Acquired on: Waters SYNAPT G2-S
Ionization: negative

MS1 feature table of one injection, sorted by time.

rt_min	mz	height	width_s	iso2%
1.92	185.044	6.0e2	20	-
1.98	320.936	1.6e3	28	-
1.98	443.117	1.1e3	32	-
1.98	395.155	8.3e2	32	-
1.98	217.072	5.5e2	24	-
2.04	371.081	1.1e3	29	-
2.04	431.154	9.7e2	36	-
2.04	403.123	9.5e2	20	-
2.04	101.025	8.7e2	20	-
2.12	413.108	1.5e3	17	-
2.12	164.035	8.8e2	37	-
2.18	349.132	9.0e2	42	-
2.18	241.071	6.6e2	41	-
2.26	339.070	8.2e2	29	-
2.32	287.149	1.4e3	42	-
2.32	319.139	7.6e2	37	-
2.32	389.144	6.8e2	42	-
2.32	315.017	6.1e2	37	-
2.40	596.137	8.6e2	29	-
2.46	257.102	1.2e3	44	-
2.52	331.048	1.6e3	25	-
2.52	147.045	1.4e3	20	-
2.52	331.102	1.4e3	42	-
2.52	285.007	1.3e3	29	-
2.52	419.155	1.2e3	57	-
2.52	320.116	1.2e3	45	-
2.52	299.021	1.0e3	29	-
2.52	402.147	8.0e2	34	-
2.52	471.185	7.8e2	17	-
2.60	405.175	1.6e3	32	-
2.60	335.153	1.6e3	32	-
2.60	333.136	1.0e3	20	-
2.66	245.139	1.4e3	54	-
2.66	177.055	1.3e3	32	-
2.66	393.175	1.2e3	25	-
2.66	318.101	1.1e3	29	-
2.66	157.014	6.5e2	33	-
2.74	369.117	1.2e3	28	-
2.80	363.129	1.5e3	25	-
2.80	443.154	1.3e3	32	-
2.80	334.132	9.3e2	28	-
2.88	330.101	1.6e3	32	-
2.93	429.175	9.6e2	105	-
2.99	380.174	1.1e3	28	-
2.99	412.104	4.0e2	37	-
3.07	381.028	1.0e3	20	-
3.07	405.120	6.9e2	53	-
3.07	461.200	5.3e2	65	-
3.07	509.162	2.9e2	37	-
3.07	433.204	2.4e2	21	-
3.13	309.131	1.4e3	17	-
3.13	347.170	1.4e3	12	-
3.13	427.159	1.3e3	21	-
3.13	213.113	5.7e2	48	-
3.13	333.190	4.3e2	40	-
3.13	421.207	4.0e2	32	-
3.21	263.090	1.6e3	25	-
3.21	263.103	1.6e3	33	-
3.21	206.082	1.4e3	20	-
3.21	425.143	1.2e3	21	-
3.21	429.137	1.1e3	37	-
3.21	441.174	1.1e3	45	-
3.21	299.023	9.2e2	25	-
3.21	197.119	9.0e2	25	-
3.21	256.119	7.4e2	33	-
3.21	301.165	7.1e2	20	-
3.21	331.139	7.0e2	17	-
3.21	391.141	7.0e2	28	-
3.27	335.169	1.1e3	20	-
3.27	471.187	9.1e2	33	-
3.27	289.165	8.2e2	45	-
3.35	181.087	1.5e3	23	-
3.35	445.170	1.4e3	33	-
3.35	249.076	1.2e3	28	-
3.35	331.087	1.0e3	20	-
3.35	313.165	9.0e2	45	-
3.35	269.102	7.3e2	28	-
3.35	389.144	5.4e2	80	-
3.35	315.182	3.9e2	45	-
3.35	354.100	2.2e2	25	-
3.41	185.118	1.5e3	25	-
3.41	307.116	1.5e3	15	-
3.41	251.091	8.0e2	41	-
3.41	346.132	4.9e2	37	-
3.41	208.062	3.8e2	33	-
3.41	211.098	3.2e2	36	-
3.41	277.108	2.8e2	28	-
3.46	162.023	1.0e3	23	-
3.46	167.072	9.9e2	28	-
3.46	151.077	5.5e2	23	-
3.46	405.211	4.7e2	41	-
3.46	337.040	3.6e2	32	-
3.46	473.109	3.2e2	23	-
3.54	370.096	1.4e3	28	-
3.54	371.096	1.1e3	48	-
3.54	497.197	1.0e3	36	-
3.54	431.150	9.9e2	23	-
3.54	229.144	8.4e2	36	-
3.54	261.075	4.4e2	52	-
3.54	295.116	4.0e2	73	-
